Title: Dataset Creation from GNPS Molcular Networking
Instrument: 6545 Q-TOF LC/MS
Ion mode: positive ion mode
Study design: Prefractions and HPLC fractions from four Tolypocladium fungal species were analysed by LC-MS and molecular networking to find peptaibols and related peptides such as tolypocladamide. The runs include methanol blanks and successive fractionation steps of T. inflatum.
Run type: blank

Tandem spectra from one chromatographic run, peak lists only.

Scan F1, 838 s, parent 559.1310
<mzs>73.0472 147.0689 283.0536 284.0517 297.2166 327.9766 401.1129</mzs>
<intensities>10000 1901 920 663 5625 1812 2113</intensities>

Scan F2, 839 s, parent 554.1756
<mzs>71.0622 73.0473 89.0584 141.1143 207.0373 223.0652 223.2355 224.0688 225.0651 267.0022 281.0515 282.0547 283.0469 297.0849 298.0847 300.2894 341.0203 355.0718 356.0705 357.0703 357.1462 359.0760 361.3228 371.1017 371.4511 372.1038 372.1892 373.1004 374.0962 375.0939 429.0858 430.0799 445.1186 446.1259 447.1201 514.7339</mzs>
<intensities>754 953 518 509 233 5835 300 2386 743 706 3118 943 619 1807 641 742 480 10000 4414 1313 469 234 392 6719 301 3567 287 1854 817 626 786 383 326 253 365 236</intensities>

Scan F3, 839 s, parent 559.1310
<mzs>73.0470 83.0850 288.9213 300.0857 331.2245 357.0672 373.1009 401.0493 405.0574 446.9726 475.0027 541.4771 543.0898 559.1329</mzs>
<intensities>84 104 118 77 171 136 242 287 254 191 113 185 133 10000</intensities>

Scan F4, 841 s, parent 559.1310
<mzs>89.0592 130.1607 202.0667 225.0582 257.2476 277.2327 289.9247 309.1887 381.7102 559.1345</mzs>
<intensities>2026 1714 522 1417 1901 356 473 1117 2323 10000</intensities>

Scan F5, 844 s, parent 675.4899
<mzs>59.0511 73.0672 136.0410 201.1124 355.0740 389.2752 402.7245 608.1424 617.6220 673.9139 675.4931</mzs>
<intensities>1702 1558 491 1226 254 531 280 400 427 340 10000</intensities>

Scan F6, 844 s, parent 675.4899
<mzs>115.0579 207.0325 241.1268 246.1605 281.0540 346.2004 357.2052 389.2753 407.1939 581.8883 648.3253</mzs>
<intensities>1880 10000 3457 8311 2460 3931 2815 5718 2334 357 2067</intensities>

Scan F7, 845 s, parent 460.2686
<mzs>59.0519 73.9224 89.0688 119.0876 120.0918 143.0711 300.9875 302.9259 399.7590 415.2133 416.1542 460.2618</mzs>
<intensities>1990 1522 427 10000 3196 4609 3989 3074 1497 1222 396 1812</intensities>

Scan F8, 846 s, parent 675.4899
<mzs>285.2769 355.0737 466.9619 631.0370 632.4170 675.4903</mzs>
<intensities>1296 670 382 640 400 10000</intensities>

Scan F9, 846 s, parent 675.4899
<mzs>91.0549 136.0378 147.0662 292.0670 310.3180 341.0189 372.2554 389.2777 389.6857 390.2824 390.3983 391.2838 544.1182 590.4656 675.4939</mzs>
<intensities>3196 1129 802 2124 230 578 361 10000 220 6870 844 576 424 1136 7666</intensities>

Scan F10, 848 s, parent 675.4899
<mzs>59.0486 73.0459 227.1262 272.2321 291.2266 311.2048 355.0589 355.0848 355.2093 389.2865 585.4666 608.1663 640.4984 640.5424 643.9150 675.4937</mzs>
<intensities>2747 4746 2695 1120 1267 1063 3003 543 684 1279 836 1709 273 125 121 10000</intensities>

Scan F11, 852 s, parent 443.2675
<mzs>54.9861 56.9648 69.0229 81.0017 82.9806 84.9580 95.0164 97.0327 98.9747 104.9988 109.0322 110.9747 111.0478 112.9898 123.0481 123.9822 130.9976 134.0339 135.0452 136.9906 149.0634 151.0799 165.0956 173.0634 179.0228 179.1080 181.0890 182.1282 187.0837 193.1297 221.1571 319.0976 323.2248 324.2242 325.0755 325.2259</mzs>
<intensities>10000 2854 504 1730 4500 1719 2367 2944 1478 1195 3638 2257 3572 2581 5205 2974 1160 1276 548 1650 2421 2123 3000 1796 605 466 1006 485 521 1538 1752 2625 9321 1967 518 970</intensities>

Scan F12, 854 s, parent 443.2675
<mzs>54.9865 55.9881 56.9651 57.9366 73.0467 80.9999 82.9811 83.0171 84.9603 90.9852 95.0167 100.9920 107.0075 109.0322 110.9751 112.9896 119.0147 119.0489 121.0331 123.0487 125.0640 135.0483 139.0758 141.0137 147.0488 149.0630 153.0195 191.0133 193.1253 221.1580 223.1056 234.8131 296.9208 323.2246 324.2379 327.9694</mzs>
<intensities>1946 2180 10000 1848 595 887 5220 1194 1191 1926 3613 1820 1656 5430 3945 3013 667 577 4539 2695 3042 1697 2335 916 2003 1031 724 500 9014 1724 452 2279 457 5322 657 1543</intensities>

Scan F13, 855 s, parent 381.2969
<mzs>70.0649 97.1020 131.0771 266.1716 338.3466 338.8593 381.2973</mzs>
<intensities>2042 810 1173 755 1595 1775 10000</intensities>

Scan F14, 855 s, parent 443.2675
<mzs>109.1015 133.0869 167.0671 297.1880 323.2256 323.3431 323.7881 324.2296 325.2308 327.2216 341.0126 383.3199 387.1188 397.2654 398.2653 443.2719</mzs>
<intensities>801 206 825 286 10000 241 201 1899 652 351 343 402 242 903 511 1582</intensities>

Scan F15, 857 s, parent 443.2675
<mzs>73.0465 81.0008 89.0601 95.0171 98.9738 112.9895 119.0072 147.1066 180.1127 217.1241 323.1864 323.2243 323.6673 324.2259</mzs>
<intensities>4756 2216 1036 1580 1160 1323 1897 1246 3169 1255 1390 10000 687 1442</intensities>

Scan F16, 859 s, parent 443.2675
<mzs>73.0460 89.0575 101.0225 112.9905 133.0863 135.1187 147.0657 173.0947 174.1291 191.9368 193.1246 277.8049 282.8662 285.0522 298.9337 303.1974 323.2252 324.9815 347.0904</mzs>
<intensities>822 204 776 1614 500 518 614 939 358 699 368 659 248 570 1099 1127 10000 315 747</intensities>

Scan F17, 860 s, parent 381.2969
<mzs>71.0593 102.0666 143.0681 236.1596 250.1021 324.1086 363.1518 363.3245 381.3008</mzs>
<intensities>10000 6729 6841 3940 6919 4207 1394 1908 8618</intensities>

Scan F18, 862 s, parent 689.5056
<mzs>224.0638 226.0449 285.0469 355.0703 357.0546 373.1015 404.3149 431.0880 489.0639 569.8026 589.2014 646.0687 689.5098</mzs>
<intensities>1149 205 906 832 169 152 154 172 302 260 620 243 10000</intensities>

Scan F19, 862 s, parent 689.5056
<mzs>71.0492 72.0574 73.0473 114.0564 131.1295 136.0345 146.0793 172.0951 174.1294 207.0363 218.1630 306.3135 327.0039 403.2963</mzs>
<intensities>2303 1527 10000 2722 438 882 1431 930 550 558 950 1953 565 2761</intensities>

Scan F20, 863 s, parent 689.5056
<mzs>73.0442 89.0580 268.0327 341.0504 342.0197 353.4302 355.0692 371.1072 403.2958 415.0356 429.0835 576.5124 577.5224 671.9756 689.5069</mzs>
<intensities>179 1002 119 712 271 298 1036 94 574 794 186 187 137 444 10000</intensities>

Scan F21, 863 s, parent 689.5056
<mzs>73.0464 118.0954 136.0368 223.0652 268.0359 281.0463 341.0189 342.0195 343.0147 355.0661 361.9860 403.1415 403.2930 404.2965 689.5051</mzs>
<intensities>3049 962 1096 584 1174 635 1133 610 450 685 378 352 10000 3782 8232</intensities>

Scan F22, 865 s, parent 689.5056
<mzs>223.0613 331.2785 341.0176 356.0653 372.0954 403.2382 403.2929 403.8596 446.1203 447.1150 494.3008 494.3475 550.4875 594.9463 647.5117 660.2229 689.5065</mzs>
<intensities>163 178 828 265 57 346 1163 69 134 168 342 74 117 56 219 230 10000</intensities>

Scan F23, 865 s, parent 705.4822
<mzs>71.0852 90.9764 213.2265 264.2699 341.1773 573.3712 580.2355 668.9861 687.4749 705.4831</mzs>
<intensities>402 374 211 241 396 266 561 194 600 10000</intensities>

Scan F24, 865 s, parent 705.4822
<mzs>87.0433 89.0584 131.0690 251.1249 313.2767 393.1712 503.0796 520.9503 590.9785 599.9220 641.7830 647.4471 705.4766</mzs>
<intensities>6646 10000 595 3618 1909 2201 2496 2028 1379 2466 514 639 1197</intensities>

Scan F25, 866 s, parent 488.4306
<mzs>72.0449 210.1827 259.1654 268.1207 341.3127 386.9707 400.1287 403.1410</mzs>
<intensities>10000 1072 7598 2660 580 5107 2539 2588</intensities>

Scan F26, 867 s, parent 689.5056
<mzs>102.0686 136.0370 193.0194 207.0328 261.0618 355.0680 390.2790 403.2944 404.2984 405.2975 406.3047 415.0369 689.5091</mzs>
<intensities>936 982 879 747 230 391 378 10000 1877 208 694 592 4143</intensities>

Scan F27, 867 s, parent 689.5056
<mzs>64.9764 99.0815 102.0689 120.0372 136.0365 165.0853 171.0662 179.0432 205.0468 210.0280 330.2736 403.2920 404.2393 404.3024</mzs>
<intensities>1261 413 7261 492 10000 4175 1565 5239 1288 1077 1072 7954 1077 722</intensities>

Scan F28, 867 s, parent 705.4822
<mzs>75.0433 89.0616 105.0317 175.1335 341.0211 357.0501 437.3594 439.1931 460.9603 565.7456 705.4799</mzs>
<intensities>10000 6538 2734 4797 9834 6074 1516 2747 4319 1786 3296</intensities>

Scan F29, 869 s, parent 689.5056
<mzs>136.0405 216.8704 238.1395 278.2855 355.0657 356.0696 403.2943 403.8667 404.2983 404.4676 405.3065 440.3407 449.2973 577.4631 654.1314 689.5073</mzs>
<intensities>1085 580 2025 572 565 306 10000 518 2316 380 1136 458 1081 229 265 6260</intensities>

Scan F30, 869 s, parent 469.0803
<mzs>97.0038 129.1172 165.0574 188.0988 289.8264 343.8049 399.2537 401.2728 404.7960 408.4196 416.9326 423.8038 452.1314 469.0796</mzs>
<intensities>383 724 610 1619 1945 95 815 268 299 551 765 421 462 10000</intensities>

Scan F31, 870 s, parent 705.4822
<mzs>73.0468 75.0424 89.0610 184.0702 208.0333 254.2437 265.0164 267.0065 267.0307 268.0002 283.0475 319.0888 341.0161 659.9479 660.5819</mzs>
<intensities>10000 1958 1748 989 1993 546 2244 506 2184 1081 3489 2546 1427 238 341</intensities>

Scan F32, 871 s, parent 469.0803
<mzs>109.1005 115.0750 155.1410 187.0989 210.1502 291.0786 326.9629 341.0110 361.2708 413.0661 469.0803</mzs>
<intensities>1130 1543 1417 1315 319 1301 2244 1991 757 726 10000</intensities>

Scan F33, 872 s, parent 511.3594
<mzs>59.0489 71.0876 133.0859 228.2326 268.2630 283.2646 287.2782 327.2032 415.2521 448.9722 451.7449 511.3601</mzs>
<intensities>1757 277 440 933 445 834 1218 630 426 410 348 10000</intensities>

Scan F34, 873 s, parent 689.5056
<mzs>133.0857 174.1248 214.1514 330.1968 356.0677 403.2942 405.3016 411.0398 520.9809 575.5032 580.9571 592.5001 645.4063 689.5059</mzs>
<intensities>732 1145 285 1180 297 346 1184 924 227 116 1111 431 562 10000</intensities>

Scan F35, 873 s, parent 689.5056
<mzs>59.0501 89.0584 179.0419 389.2727 403.2926 403.4594 404.2938 405.3047 462.9453 479.8218 689.5030</mzs>
<intensities>1038 550 720 266 10000 265 1230 583 1018 701 3806</intensities>

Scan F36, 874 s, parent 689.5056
<mzs>71.0847 297.0791 355.0653 437.7488 438.3298 461.3630 575.4957 686.7194 689.5102</mzs>
<intensities>2319 849 875 371 1063 1012 600 417 10000</intensities>

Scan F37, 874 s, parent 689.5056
<mzs>57.0694 136.0326 195.0614 234.1346 253.9887 279.2846 294.2111 311.2914 403.2953 404.2950 421.2004 449.3210 523.9665 643.5009 689.5070</mzs>
<intensities>363 3157 1622 3533 646 2072 389 1802 7280 3845 184 1304 1023 574 10000</intensities>

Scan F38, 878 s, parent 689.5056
<mzs>59.0494 87.0456 89.0584 223.0608 300.2087 358.0529 403.2903 512.8578 689.5103</mzs>
<intensities>1946 1431 1718 2634 923 3218 3049 2305 10000</intensities>

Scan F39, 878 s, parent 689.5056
<mzs>55.0541 81.0685 137.0713 182.9732 207.0314 271.2091 282.0497 326.9652 343.3550 398.3041 403.2918 403.4419 404.2991 415.0551 439.2488 595.9445 689.5073</mzs>
<intensities>1486 5874 1343 3784 3740 6016 1714 4299 206 1575 10000 302 8936 698 604 1597 7300</intensities>

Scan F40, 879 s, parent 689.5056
<mzs>97.0985 141.1172 310.2738 342.0112 355.0654 371.1015 404.2998 489.0577 551.5012 568.8848 587.0536 613.3446 624.9310 624.9745 672.4910 673.6906 689.5056</mzs>
<intensities>2932 2825 3809 4805 2798 1443 856 1786 4124 1235 1941 580 1218 115 2478 298 10000</intensities>
